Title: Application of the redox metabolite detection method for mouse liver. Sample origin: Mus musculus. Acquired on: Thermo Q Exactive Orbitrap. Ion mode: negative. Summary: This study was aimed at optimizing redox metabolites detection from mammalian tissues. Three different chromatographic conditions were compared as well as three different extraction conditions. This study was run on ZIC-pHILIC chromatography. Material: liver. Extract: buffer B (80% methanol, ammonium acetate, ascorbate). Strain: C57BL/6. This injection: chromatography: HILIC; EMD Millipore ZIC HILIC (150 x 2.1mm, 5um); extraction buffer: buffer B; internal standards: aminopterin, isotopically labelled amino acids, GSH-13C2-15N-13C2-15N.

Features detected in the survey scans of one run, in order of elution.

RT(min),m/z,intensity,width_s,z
7.30,410.564,7.5e4,16,-
7.30,253.002,4.1e4,11,-
7.30,107.934,3.0e4,83,-
7.30,165.997,2.3e4,20,-
7.30,211.134,2.2e4,15,-
7.30,278.985,2.2e4,15,-
7.32,116.080,3.4e4,131,-
7.32,145.062,2.6e4,24,-
7.35,149.046,4.8e4,18,-
7.35,411.066,2.5e4,3,-
7.35,138.942,2.4e4,9,-
7.35,139.015,2.3e4,8,-
7.35,119.035,2.2e4,36,-
7.37,267.073,4.3e4,3,-
7.37,394.965,3.4e4,9,-
7.37,292.544,1.5e5,14,2
7.37,189.997,5.9e4,18,-
7.37,153.028,3.3e4,12,-
7.37,244.985,3.1e4,17,-
7.37,187.073,2.7e4,14,-
7.40,96.978,8.9e4,8,-
7.40,451.042,7.0e4,14,1
7.40,264.077,5.5e4,11,-
7.40,255.110,3.9e4,26,-
7.40,160.062,3.0e4,42,-
7.40,142.015,2.7e4,11,-
7.40,93.018,2.6e4,15,-
7.40,124.991,2.5e4,8,-
7.42,330.047,1.8e5,30,-
7.42,120.070,4.2e4,20,-
7.42,233.030,2.9e4,20,-
7.42,149.995,2.5e4,42,-
7.42,420.145,2.4e4,16,-
7.45,300.040,1.5e5,51,-
7.45,185.009,1.1e5,15,-
7.45,131.046,7.5e4,18,-
7.45,308.013,6.9e4,20,-
7.45,156.943,6.6e4,17,-
7.45,190.036,6.4e4,29,-
7.45,245.078,5.7e4,11,-
7.45,137.967,5.4e4,83,-
7.45,146.966,5.1e4,17,-
7.45,111.020,4.2e4,87,-
7.45,608.079,4.2e4,15,-
7.45,170.997,2.9e4,44,-
7.45,284.065,2.5e4,12,-
7.45,258.015,2.4e4,18,-
7.47,190.094,1.1e5,21,-
7.47,267.109,5.8e4,17,-
7.47,168.078,4.6e4,14,-
7.47,265.044,2.8e4,12,-
7.47,127.004,2.8e4,21,-
7.47,323.987,2.7e4,12,-
7.47,354.032,2.5e4,12,-
7.47,337.206,2.5e4,14,-
7.47,124.988,2.4e4,9,-
7.47,116.929,2.3e4,18,-
7.49,311.116,2.2e4,11,-
7.50,242.041,1.3e5,17,1
7.50,345.043,6.5e4,14,-
7.50,187.109,5.6e4,17,-
7.50,175.073,3.6e4,23,-
7.50,383.123,3.5e4,12,-
7.50,163.040,3.4e4,20,-
7.50,220.936,3.2e4,12,-
7.50,137.987,2.7e4,33,-
7.50,153.092,2.7e4,20,-
7.50,133.066,2.4e4,39,-
7.50,206.031,2.3e4,18,-
7.50,262.153,2.2e4,5,-
7.50,119.050,2.2e4,21,-
7.50,74.994,2.2e4,24,-
7.52,93.001,3.7e4,152,-
7.52,276.932,3.1e4,18,-
7.52,278.088,2.6e4,13,-
7.52,413.978,2.6e4,13,-
7.52,173.118,2.3e4,11,-
7.52,486.125,2.3e4,6,-
7.52,173.044,2.2e4,14,-
7.55,216.099,1.1e5,17,-
7.55,96.977,9.7e4,8,-
7.55,169.850,3.4e4,9,-
7.55,298.047,2.9e4,23,-
7.55,93.019,2.8e4,17,-
7.57,348.006,2.9e4,20,-
7.57,218.023,3.2e4,17,-
7.57,212.076,3.0e4,24,-
7.60,416.143,1.4e5,23,-
7.60,272.944,6.1e4,12,-
7.60,270.946,5.9e4,18,-
7.60,232.925,5.6e4,38,-
7.60,107.050,3.5e4,145,-
7.60,267.074,3.3e4,8,-
7.60,496.069,2.7e4,12,-
7.60,322.989,2.2e4,6,-
7.60,257.987,2.2e4,12,-
7.60,224.763,2.2e4,11,-
7.62,80.917,1.1e5,20,-
7.62,78.919,9.7e4,21,-
7.62,156.943,8.0e4,12,-
7.62,130.015,7.4e4,24,-
7.62,133.014,5.0e4,41,-
7.62,149.010,3.0e4,44,-
7.62,142.917,2.8e4,18,-
7.62,300.009,2.8e4,8,-
7.62,140.919,2.5e4,18,-
7.62,213.017,2.2e4,11,-
7.62,238.081,2.2e4,6,-
7.65,88.004,1.2e5,27,-
7.65,299.064,4.0e4,20,-
7.65,144.067,2.5e4,18,-
7.65,261.025,2.5e4,13,-
7.67,123.902,1.3e5,63,-
7.67,125.900,5.0e4,26,-
7.67,176.817,3.1e4,21,-
7.67,262.907,2.8e4,15,-
7.67,417.146,2.6e4,12,-
7.67,166.023,2.3e4,18,-
7.67,328.880,2.3e4,8,-
7.67,170.082,2.2e4,15,-
7.70,96.977,1.0e5,6,-
7.70,142.999,8.9e4,23,-
7.70,178.815,4.8e4,18,-
7.70,167.013,4.4e4,11,-
7.70,220.083,3.1e4,15,-
7.70,180.813,2.4e4,12,-
7.72,294.968,2.6e4,11,-
7.72,228.995,1.3e5,12,-
7.72,185.009,1.2e5,17,-
7.72,116.035,3.6e4,36,-
7.72,246.898,3.2e4,9,-
7.72,288.909,3.0e4,6,-
7.72,251.999,2.9e4,12,-
7.72,222.979,2.4e4,9,-
7.72,244.969,2.3e4,9,-
7.74,379.014,2.2e4,9,-
7.75,336.054,1.4e5,17,-
7.75,210.932,7.4e4,11,-
7.75,286.912,5.6e4,8,-
7.75,180.926,5.1e4,9,-
7.75,254.882,4.8e4,9,-
7.75,168.836,4.0e4,9,-
7.75,252.884,3.9e4,15,-
7.75,318.002,2.5e4,17,-
7.75,286.954,2.4e4,8,-
7.75,125.061,2.2e4,18,-
7.77,208.935,1.9e5,11,-
7.77,452.119,8.6e4,10,1
7.77,272.054,8.3e4,9,-
7.77,202.036,8.2e4,29,-
7.77,246.962,7.8e4,9,-
7.77,348.087,6.5e4,12,-
7.77,170.833,5.8e4,11,-
7.77,256.059,5.3e4,12,-
7.77,287.052,5.0e4,20,-
7.77,159.078,3.3e4,14,-
7.77,157.051,3.2e4,26,-
7.77,143.035,3.0e4,29,-
7.77,198.892,2.9e4,8,-
7.77,248.959,2.9e4,6,-
7.77,211.134,2.7e4,18,-
7.77,124.988,2.5e4,11,-
7.77,201.113,2.5e4,38,-
7.77,143.556,2.3e4,6,-
7.79,330.131,1.1e5,11,-
7.79,394.966,3.6e4,9,-
7.79,274.051,2.7e4,9,-
7.80,175.025,8.7e4,17,-
7.80,215.033,8.7e4,12,-
7.80,187.025,8.3e4,8,-
7.80,169.025,7.1e4,17,-
7.80,246.947,3.3e4,14,-
7.80,217.030,3.1e4,9,-
7.80,172.830,2.8e4,8,-
7.80,255.822,2.7e4,11,-
7.80,154.999,2.3e4,15,-
7.82,369.099,5.6e4,15,-
7.82,248.945,3.5e4,12,-
7.82,201.052,1.2e5,16,-
7.82,167.014,8.3e4,14,-
7.82,226.977,8.2e4,12,-
7.82,92.928,6.7e4,25,-
7.82,167.027,5.7e4,14,-
7.82,94.925,4.6e4,21,-
7.82,257.819,3.6e4,6,-
7.82,282.938,2.9e4,6,-
7.82,337.054,2.7e4,12,-
7.82,105.056,2.7e4,36,-
7.82,414.991,2.6e4,9,-
7.85,168.018,1.5e5,20,-
7.85,136.863,6.1e4,38,-
7.85,288.145,5.7e4,14,-
7.85,103.004,5.5e4,30,-
7.85,331.054,4.6e4,12,-
7.85,295.084,2.8e4,10,-
7.85,308.995,2.7e4,5,-
7.85,125.024,2.6e4,75,-
7.85,270.252,2.2e4,10,-
7.85,74.962,2.2e4,15,-
7.85,197.004,2.2e4,7,-
7.87,197.808,1.8e5,24,-
7.87,163.025,1.7e5,19,-
7.87,307.048,3.9e4,11,-
7.87,93.019,2.8e4,7,-
7.87,125.061,2.5e4,6,-
7.87,393.535,2.4e4,12,-
7.87,248.046,2.3e4,4,-
7.87,359.049,2.2e4,10,-
7.90,134.895,1.5e5,12,-
7.90,134.865,1.3e5,36,-
7.90,248.700,7.1e4,10,-
7.90,136.892,5.9e4,11,-
7.90,383.000,4.4e4,7,-
7.90,173.082,4.3e4,21,-
7.90,124.015,4.1e4,17,-
7.90,483.060,4.0e4,13,-
7.90,185.009,3.4e4,9,-
7.90,152.035,3.0e4,39,-
7.92,98.967,1.5e5,22,-
7.92,809.126,1.2e5,13,-
7.92,222.098,1.1e5,15,-
7.92,404.558,8.1e4,12,-
7.92,146.082,7.9e4,16,-
7.92,249.042,6.7e4,13,-
7.92,381.543,4.4e4,7,-
7.92,255.366,3.7e4,10,-
7.92,221.182,3.7e4,51,-
7.92,233.048,3.3e4,4,-
7.92,235.031,3.2e4,7,-
7.92,350.074,2.7e4,7,-
7.92,207.139,2.4e4,36,-
7.92,551.142,2.2e4,7,-
7.94,279.069,5.9e4,7,-
7.94,326.044,3.6e4,12,-
7.95,344.036,6.8e4,12,2
7.95,134.988,5.4e4,18,-
7.95,309.064,4.4e4,7,-
7.95,160.062,3.5e4,47,-
7.95,94.993,3.3e4,42,-
7.95,211.001,2.9e4,15,-
7.95,166.023,2.9e4,7,-
7.95,123.009,2.4e4,10,-
7.95,175.025,2.2e4,6,-
7.95,352.549,2.2e4,10,-
7.97,279.037,9.7e4,15,-
7.97,305.081,8.0e4,13,-
7.97,196.075,7.5e4,18,-
7.97,135.013,6.5e4,7,-
7.97,315.023,6.0e4,13,-
7.97,810.125,5.7e4,13,-
7.97,162.839,5.0e4,22,-
7.97,385.110,4.9e4,15,-
7.97,419.091,4.8e4,10,-
7.97,161.026,4.8e4,22,-
7.97,158.119,3.5e4,13,-
7.97,365.557,3.3e4,4,-
7.97,127.040,3.1e4,23,-
7.97,157.051,3.0e4,7,-
7.97,366.982,2.7e4,4,-
7.97,193.992,2.4e4,7,-
7.97,241.094,2.3e4,7,-
7.99,255.032,1.6e5,15,-
8.00,96.977,1.2e5,22,-
8.00,296.135,8.3e4,12,-
8.00,234.697,6.3e4,13,-
8.00,830.104,5.4e4,15,-
8.00,87.020,4.9e4,16,-
8.00,160.842,4.9e4,22,-
8.00,519.151,4.7e4,11,-
8.00,250.947,4.7e4,18,-
8.00,127.077,4.5e4,200,-
8.00,353.005,4.1e4,15,-
8.00,414.541,4.1e4,7,-
8.00,441.073,3.5e4,12,-
8.00,154.015,3.4e4,22,-
8.00,299.044,2.6e4,7,-
8.00,166.044,2.6e4,10,-
8.00,432.173,2.5e4,9,-
8.00,344.991,2.5e4,11,-
8.00,233.191,2.3e4,4,-
8.00,511.024,2.2e4,9,-
8.02,194.986,1.7e5,21,-
8.02,195.811,1.4e5,24,-
8.02,451.069,1.3e5,12,-
8.02,199.805,1.0e5,24,-
8.02,541.133,6.9e4,9,1
8.02,214.971,6.8e4,27,-
8.02,187.098,4.4e4,39,-
8.02,252.944,3.3e4,15,-
8.02,194.997,3.1e4,21,-
8.02,109.041,2.7e4,20,-
8.02,397.023,2.4e4,12,-
8.05,303.002,4.3e4,6,-
8.05,509.027,4.2e4,13,-
8.05,282.061,3.4e4,7,-
8.05,296.962,2.6e4,9,-
8.05,454.154,2.6e4,10,-
8.05,92.025,2.3e4,16,-
8.05,599.092,2.2e4,6,-
8.05,421.089,2.2e4,7,-
8.07,173.093,9.2e4,16,-
8.07,309.023,9.1e4,16,-
8.07,391.001,8.5e4,15,1
8.07,135.040,7.7e4,6,-
8.07,609.088,4.8e4,9,-
8.07,171.066,4.7e4,29,-
8.07,309.014,3.6e4,14,-
8.07,445.052,3.5e4,10,-
8.07,295.013,3.3e4,7,-
8.07,408.967,3.3e4,9,-
8.07,452.072,2.9e4,7,-
8.07,272.070,2.9e4,8,-
8.07,378.098,2.8e4,7,-
8.07,152.035,2.5e4,7,-
8.07,473.050,2.3e4,12,-
8.07,410.964,2.2e4,9,-
8.07,265.164,2.2e4,7,-
8.10,351.008,1.2e5,18,-
8.10,102.056,1.1e5,32,-
8.10,238.007,7.1e4,26,-
8.10,190.987,6.4e4,18,-
8.10,138.038,4.0e4,6,-
8.10,182.010,3.5e4,26,-
8.10,72.993,2.7e4,12,-
8.10,180.989,2.4e4,6,-
8.12,403.063,9.7e4,12,-
8.12,249.042,1.1e5,3,-
8.12,394.966,9.2e4,4,-
8.12,146.025,5.9e4,201,-
8.12,153.997,5.6e4,51,-
8.12,94.993,4.4e4,9,-
8.12,169.123,3.6e4,29,-
8.12,166.044,3.0e4,15,-
8.12,369.104,2.8e4,11,-
8.12,111.045,2.7e4,32,-
8.12,96.009,2.7e4,38,-
8.12,561.083,2.7e4,8,-
8.12,335.043,2.6e4,5,-
8.12,175.010,2.6e4,9,-
8.12,454.117,2.5e4,5,-
8.12,141.056,2.4e4,29,-
8.12,140.035,2.3e4,6,-
8.12,154.997,2.2e4,12,-
8.15,315.031,8.4e4,9,-
8.15,552.179,4.7e4,20,-
8.15,125.900,4.4e4,11,-
8.15,150.002,3.8e4,198,-
8.15,372.990,2.5e4,6,-
8.15,459.055,2.2e4,10,-
8.15,93.019,2.2e4,6,-
8.17,254.963,2.3e4,9,-
8.17,333.995,2.2e4,14,-
8.17,316.981,5.7e4,29,-
8.17,169.087,4.7e4,63,-
8.17,116.960,4.4e4,30,-
8.17,219.012,3.5e4,27,-
8.17,111.020,3.1e4,33,-
8.17,114.020,2.6e4,15,-
8.17,331.029,2.3e4,9,-
8.17,180.067,2.2e4,12,-
8.20,197.004,9.7e4,11,-
8.20,334.992,7.7e4,17,-
8.20,267.025,5.1e4,12,-
8.20,337.013,4.3e4,8,-
8.20,163.908,3.7e4,8,-
8.20,228.993,3.4e4,14,-
8.20,175.022,3.4e4,8,-
8.20,214.995,3.1e4,8,-
8.20,155.071,2.8e4,32,-
8.20,211.134,2.8e4,24,-
8.20,112.040,2.7e4,56,-
8.20,281.051,2.4e4,8,-
8.20,277.005,2.4e4,9,-
8.22,437.026,8.8e4,12,-
8.22,425.569,1.6e5,12,2
8.22,134.047,1.4e5,33,-
8.22,852.150,7.2e4,14,-
8.22,324.099,6.8e4,8,-
8.22,315.056,6.0e4,11,-
8.22,308.995,4.3e4,6,-
8.22,327.057,3.8e4,15,-
8.22,232.925,3.2e4,15,-
8.22,289.007,2.6e4,4,-
8.22,142.998,2.6e4,17,-
8.22,86.025,2.4e4,9,-
8.22,126.020,2.2e4,23,-
8.22,352.094,2.2e4,6,-
8.24,353.090,6.6e4,9,-
8.24,594.063,6.5e4,12,1
8.24,262.976,5.6e4,11,-
8.25,220.008,1.8e5,8,-
8.25,185.009,1.4e5,9,-
8.25,86.000,1.0e5,36,-
8.25,96.977,1.0e5,11,-
8.25,202.036,9.5e4,15,-
8.25,187.025,4.9e4,5,-
8.25,198.954,4.7e4,15,-
8.25,97.004,4.2e4,14,-
8.25,208.935,4.0e4,15,-
8.25,179.019,3.8e4,12,-
